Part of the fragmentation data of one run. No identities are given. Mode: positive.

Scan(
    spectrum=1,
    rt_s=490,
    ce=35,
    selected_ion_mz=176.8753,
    data=[(52.6807, 18), (53.6189, 15), (61.9531, 16), (85.9768, 15), (86.1434, 16), (90.5314, 16), (141.3746, 20), (145.2136, 17), (173.5463, 25), (174.2634, 23), (176.8762, 100)]
)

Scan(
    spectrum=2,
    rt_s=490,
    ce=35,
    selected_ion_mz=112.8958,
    data=[(66.2815, 89), (66.4939, 99), (69.3733, 100), (95.1538, 88), (101.6756, 80), (106.9554, 84), (109.5918, 89)]
)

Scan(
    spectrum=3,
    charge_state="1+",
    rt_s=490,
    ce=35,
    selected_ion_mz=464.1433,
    data=[(60.9670, 16), (73.0473, 81), (85.9246, 17), (91.0577, 44), (98.9215, 14), (133.9294, 15), (149.0450, 23), (160.9021, 26), (167.0560, 19), (176.8762, 30), (255.0972, 18), (331.2240, 18), (343.0171, 29), (345.2111, 17), (360.0297, 33), (361.0271, 100), (383.3242, 15), (431.0880, 93), (447.1209, 46)]
)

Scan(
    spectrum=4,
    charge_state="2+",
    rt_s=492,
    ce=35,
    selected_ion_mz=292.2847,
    data=[(57.0338, 2), (57.0703, 40), (59.0495, 100), (69.0702, 3), (71.0860, 53), (72.5062, 1), (74.4758, 1), (75.8598, 1), (78.6261, 1), (83.0859, 3), (85.1017, 49), (89.6080, 1), (90.6666, 1), (97.1015, 1), (99.1171, 5), (111.1173, 2), (117.0916, 20), (135.1022, 15), (141.1642, 4), (149.0238, 1), (151.6977, 1), (160.9018, 6), (173.5357, 4), (174.5054, 1), (176.8757, 4), (190.1877, 1), (218.8601, 2), (275.2603, 6)]
)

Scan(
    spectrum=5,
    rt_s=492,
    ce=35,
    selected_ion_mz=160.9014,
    data=[(65.0239, 27), (72.0811, 34), (101.8879, 28), (160.9017, 100)]
)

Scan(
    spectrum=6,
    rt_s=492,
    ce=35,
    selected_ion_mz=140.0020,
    data=[(57.7930, 67), (62.1026, 57), (63.2952, 58), (68.3649, 64), (69.0338, 100), (71.7716, 62), (80.6643, 77), (87.4307, 66)]
)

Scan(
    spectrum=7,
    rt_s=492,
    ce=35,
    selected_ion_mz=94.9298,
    data=[(55.8114, 53), (58.8402, 62), (59.6878, 56), (65.2499, 55), (71.3322, 62), (94.9301, 100)]
)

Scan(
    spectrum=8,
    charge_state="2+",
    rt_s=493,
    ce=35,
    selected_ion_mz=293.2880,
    data=[(53.5509, 10), (57.0702, 39), (58.0735, 10), (58.3695, 7), (59.0496, 100), (60.0527, 21), (69.0704, 8), (71.0860, 48), (71.4768, 8), (72.0892, 17), (72.2087, 7), (82.5294, 7), (85.1017, 44), (86.1049, 20), (117.0914, 25), (118.0950, 7), (136.1050, 9), (149.0239, 51), (160.9023, 40), (176.8757, 20), (192.3405, 9), (229.1378, 8), (235.6182, 7), (241.5236, 8), (391.6989, 8), (398.4584, 9), (398.7590, 7), (469.5036, 7)]
)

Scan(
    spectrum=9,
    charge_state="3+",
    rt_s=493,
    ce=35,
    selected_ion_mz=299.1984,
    data=[(61.7506, 21), (64.8949, 21), (69.3585, 25), (69.8277, 23), (78.7348, 22), (84.3359, 22), (84.4158, 25), (86.8433, 19), (91.4107, 21), (93.3718, 21), (99.8425, 22), (149.5086, 28), (153.3750, 21), (156.3546, 23), (160.9022, 32), (176.8758, 100), (178.8742, 21), (204.6375, 28), (253.9757, 23), (323.6154, 28), (456.1100, 25), (555.2805, 22), (718.1122, 27), (718.1903, 28)]
)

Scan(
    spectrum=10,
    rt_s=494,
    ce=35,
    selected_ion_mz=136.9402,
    data=[(65.0285, 44), (67.0545, 61), (81.0703, 100), (94.0521, 51), (113.0951, 46), (119.0357, 63)]
)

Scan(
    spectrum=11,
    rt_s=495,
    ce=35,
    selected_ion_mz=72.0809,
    data=[(58.5138, 5), (59.2597, 5), (63.9302, 5), (64.1448, 5), (65.1399, 5), (65.7872, 5), (72.0812, 100)]
)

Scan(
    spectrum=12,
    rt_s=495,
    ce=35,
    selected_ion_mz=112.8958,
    data=[(52.8094, 98), (54.6889, 96), (100.0480, 88), (100.0522, 100)]
)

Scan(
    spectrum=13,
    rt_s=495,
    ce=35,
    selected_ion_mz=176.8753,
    data=[(50.0497, 17), (52.9792, 16), (73.9392, 19), (136.0221, 21), (176.8759, 100)]
)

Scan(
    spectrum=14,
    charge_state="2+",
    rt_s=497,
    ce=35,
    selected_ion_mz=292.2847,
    data=[(57.0338, 3), (57.0703, 40), (59.0495, 100), (68.2567, 1), (69.0702, 3), (71.0860, 51), (74.5745, 1), (83.0858, 3), (85.1017, 46), (96.2282, 1), (99.1173, 3), (104.7673, 1), (111.1171, 2), (111.9959, 1), (112.8964, 1), (117.0915, 19), (135.1021, 14), (141.1641, 4), (160.9018, 5), (176.8761, 4), (187.9193, 1), (199.2063, 2), (275.2593, 5), (369.2976, 1), (429.7081, 1), (502.2957, 1), (554.1262, 1), (556.7971, 1)]
)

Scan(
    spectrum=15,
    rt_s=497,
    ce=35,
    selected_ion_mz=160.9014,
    data=[(72.0811, 100), (98.0972, 40), (142.0385, 17), (160.9020, 64)]
)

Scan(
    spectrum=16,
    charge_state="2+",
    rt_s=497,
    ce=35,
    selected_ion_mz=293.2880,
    data=[(50.1226, 8), (53.4227, 7), (57.0701, 29), (58.0736, 10), (59.0495, 100), (60.0527, 23), (71.0859, 41), (72.0892, 10), (85.1015, 29), (86.1049, 14), (88.7988, 8), (97.9001, 8), (112.8961, 8), (117.0915, 16), (135.1020, 17), (140.3511, 8), (142.8075, 7), (149.0241, 33), (155.7331, 8), (160.9017, 17), (176.8761, 17), (204.1768, 8), (229.7764, 8), (248.9591, 8), (251.3627, 9), (297.1067, 7), (370.7578, 8), (469.3098, 8)]
)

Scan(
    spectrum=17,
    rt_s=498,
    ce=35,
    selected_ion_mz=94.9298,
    data=[(94.0654, 100), (95.0688, 29)]
)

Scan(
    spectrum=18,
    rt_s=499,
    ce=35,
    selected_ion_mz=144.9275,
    data=[(61.5129, 92), (64.8348, 92), (65.9555, 93), (72.0810, 100), (72.2625, 79), (73.8126, 87), (85.1522, 76), (87.2639, 80)]
)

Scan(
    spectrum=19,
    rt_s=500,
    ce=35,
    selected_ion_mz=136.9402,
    data=[(60.9728, 34), (81.0703, 100), (105.9281, 32), (121.1292, 35)]
)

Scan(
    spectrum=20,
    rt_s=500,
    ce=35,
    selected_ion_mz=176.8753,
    data=[(51.0214, 20), (95.0785, 20), (122.1298, 21), (168.0235, 22), (176.8759, 100)]
)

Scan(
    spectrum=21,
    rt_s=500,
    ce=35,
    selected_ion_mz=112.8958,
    data=[(53.3331, 99), (54.7058, 98), (60.8458, 100), (102.3041, 99)]
)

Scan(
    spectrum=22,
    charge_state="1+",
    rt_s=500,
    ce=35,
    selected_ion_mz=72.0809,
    data=[(55.0374, 5), (59.6003, 5), (72.0812, 100)]
)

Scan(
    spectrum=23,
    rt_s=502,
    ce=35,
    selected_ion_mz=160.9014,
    data=[(72.0810, 33), (86.8701, 23), (110.9277, 26), (160.9017, 100)]
)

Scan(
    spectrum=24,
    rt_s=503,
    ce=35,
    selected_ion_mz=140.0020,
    data=[(50.5435, 48), (61.5102, 48), (69.0337, 100), (79.5381, 50), (83.4842, 48), (115.4019, 51), (117.5386, 47), (129.1971, 51)]
)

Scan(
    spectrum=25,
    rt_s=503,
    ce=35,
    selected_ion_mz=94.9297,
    data=[(50.4126, 92), (53.5005, 91), (56.6269, 84), (59.3310, 85), (65.2032, 100), (70.3069, 96)]
)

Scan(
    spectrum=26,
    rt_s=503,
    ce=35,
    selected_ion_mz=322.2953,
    data=[(71.0858, 35), (80.8680, 27), (85.1015, 30), (89.0601, 81), (112.8962, 65), (114.8933, 41), (159.9321, 30), (160.9018, 100), (176.8757, 64), (266.7715, 32)]
)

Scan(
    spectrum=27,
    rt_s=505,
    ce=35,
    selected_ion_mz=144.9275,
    data=[(50.4841, 39), (54.4724, 39), (63.4314, 42), (64.6957, 44), (65.7635, 39), (65.7657, 46), (68.1523, 39), (72.0447, 54), (72.0812, 100), (77.7309, 51), (95.3783, 42), (101.9479, 44), (104.4378, 41), (119.4864, 55)]
)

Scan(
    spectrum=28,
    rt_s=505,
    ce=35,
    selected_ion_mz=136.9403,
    data=[(81.0701, 100), (82.8897, 42), (119.0355, 52)]
)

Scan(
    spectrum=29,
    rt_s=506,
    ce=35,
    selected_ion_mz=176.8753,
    data=[(54.9050, 21), (61.0155, 17), (108.0255, 21), (157.9629, 18), (176.8761, 100)]
)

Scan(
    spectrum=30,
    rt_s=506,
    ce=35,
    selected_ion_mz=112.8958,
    data=[(64.8874, 77), (66.9868, 75), (70.0654, 79), (89.0394, 100)]
)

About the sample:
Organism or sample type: Vibrio cholerae
Mass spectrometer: Thermo Fusion Orbitrap
Method: hilic pos
Strain: N16961 background
Material: bacterial cells
This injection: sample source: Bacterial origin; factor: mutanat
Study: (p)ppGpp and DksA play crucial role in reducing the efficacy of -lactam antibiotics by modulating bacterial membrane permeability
